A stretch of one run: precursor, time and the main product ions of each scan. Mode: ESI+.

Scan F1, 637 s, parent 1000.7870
big peaks (>20%): 663.4523, 664.4556, 607.3901
mid-size peaks (5-20%): 551.3275, 608.3934, 665.4585, 495.2654
small peaks (<5%): 552.3311, 496.2685, 609.3962, 998.7072

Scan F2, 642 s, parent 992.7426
big peaks (>20%): 976.7219, 992.7346, 975.7200, 977.7159, 990.5950, 385.3652, 723.4323, 341.3409, 353.2176, 724.4321, 397.2423
mid-size peaks (5-20%): 978.7141, 441.2645, 979.6958, 808.1566, 814.9908, 442.2722, 532.6251

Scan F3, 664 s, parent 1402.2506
big peaks (>20%): 239.0947, 167.0553, 299.0613, 240.0955, 225.0429, 91.0571
mid-size peaks (5-20%): 149.0447, 241.0918, 221.0838, 359.0275, 418.9953, 300.0616, 168.0556, 226.0431, 301.0596, 227.0220, 419.9960, 420.9917

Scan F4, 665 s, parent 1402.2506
big peaks (>20%): 1190.0842, 1102.0129, 1191.0822, 1101.0122, 1103.0117, 1279.1528, 1189.0828, 1278.1549, 1013.9443, 1027.9928
mid-size peaks (5-20%): 1012.9405, 1100.0160, 1116.0643, 1026.9957, 1117.0642, 939.9196, 1295.1858, 1011.9454

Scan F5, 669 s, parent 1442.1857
big peaks (>20%): 299.0608, 359.0279, 239.0944, 167.0551, 355.0700, 91.0570, 225.0428, 285.0073, 418.9950
mid-size peaks (5-20%): 149.0443, 268.9783, 429.0872, 373.0802, 240.0963, 227.0222, 168.0551, 415.0378, 221.0844

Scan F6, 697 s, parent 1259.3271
big peaks (>20%): 299.0614, 359.0282, 239.0946, 355.0692, 167.0552, 225.0429
mid-size peaks (5-20%): 344.9773, 91.0574, 415.0379, 373.0814, 227.0227, 285.0099, 221.0849, 303.0212, 281.0509, 429.0894
small peaks (<5%): 107.0968, 471.7362

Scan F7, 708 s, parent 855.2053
big peaks (>20%): 855.2051, 220.0813
mid-size peaks (5-20%): 853.5685
small peaks (<5%): 250.0317, 176.0931, 817.8232, 238.0932, 853.4431, 424.8644, 768.6983, 468.9225, 250.0928, 440.7114, 453.8706, 294.2809, 234.0963, 127.9980, 493.8251

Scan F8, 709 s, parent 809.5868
big peaks (>20%): 791.5760, 792.5793, 568.5073, 480.2945, 809.5850, 586.5175
mid-size peaks (5-20%): 569.5104, 793.5814, 613.4041, 481.2974, 257.2258, 550.4973, 587.5211, 773.5652, 294.2782, 614.4073
small peaks (<5%): 774.5687, 551.5010

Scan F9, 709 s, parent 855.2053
big peaks (>20%): 837.5807, 838.5860, 773.4900, 824.6066, 823.6004
mid-size peaks (5-20%): 853.5867, 835.5579, 819.5784, 835.4534, 721.4608, 836.5792, 820.5764, 805.5653, 821.5837, 526.3015, 774.4914, 600.4969, 722.4717

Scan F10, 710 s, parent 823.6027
big peaks (>20%): 220.0813, 206.0657
mid-size peaks (5-20%): 238.0919, 257.2262, 294.2787, 176.0916, 221.0848, 274.2526, 290.2477, 181.1585, 584.5035, 193.1585
small peaks (<5%): 81.0696, 202.0709, 496.2891, 494.3120, 179.1793, 258.2297

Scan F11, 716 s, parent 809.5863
big peaks (>20%): 791.5754, 792.5788
mid-size peaks (5-20%): 568.5078, 480.2945, 586.5174, 613.4044, 773.5638, 257.2260, 569.5101
small peaks (<5%): 587.5217, 294.2780, 550.4972, 481.2971, 614.4122, 790.5597, 774.5699, 274.2517, 585.5011

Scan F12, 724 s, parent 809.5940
big peaks (>20%): 791.5760
mid-size peaks (5-20%): 792.5747, 568.5092, 586.5169, 480.2958, 790.5652
small peaks (<5%): 729.2134, 294.2798, 257.2255, 613.4037, 773.5629

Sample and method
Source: Ostreopsis
Acquired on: LTQ Orbitrap Elite
Study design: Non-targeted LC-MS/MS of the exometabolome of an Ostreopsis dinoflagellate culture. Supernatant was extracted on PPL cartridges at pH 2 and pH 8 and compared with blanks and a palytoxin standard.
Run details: material: culture supernatant; extract: PPL solid phase extraction at pH 8; method: HCD 25 fragmentation
Title: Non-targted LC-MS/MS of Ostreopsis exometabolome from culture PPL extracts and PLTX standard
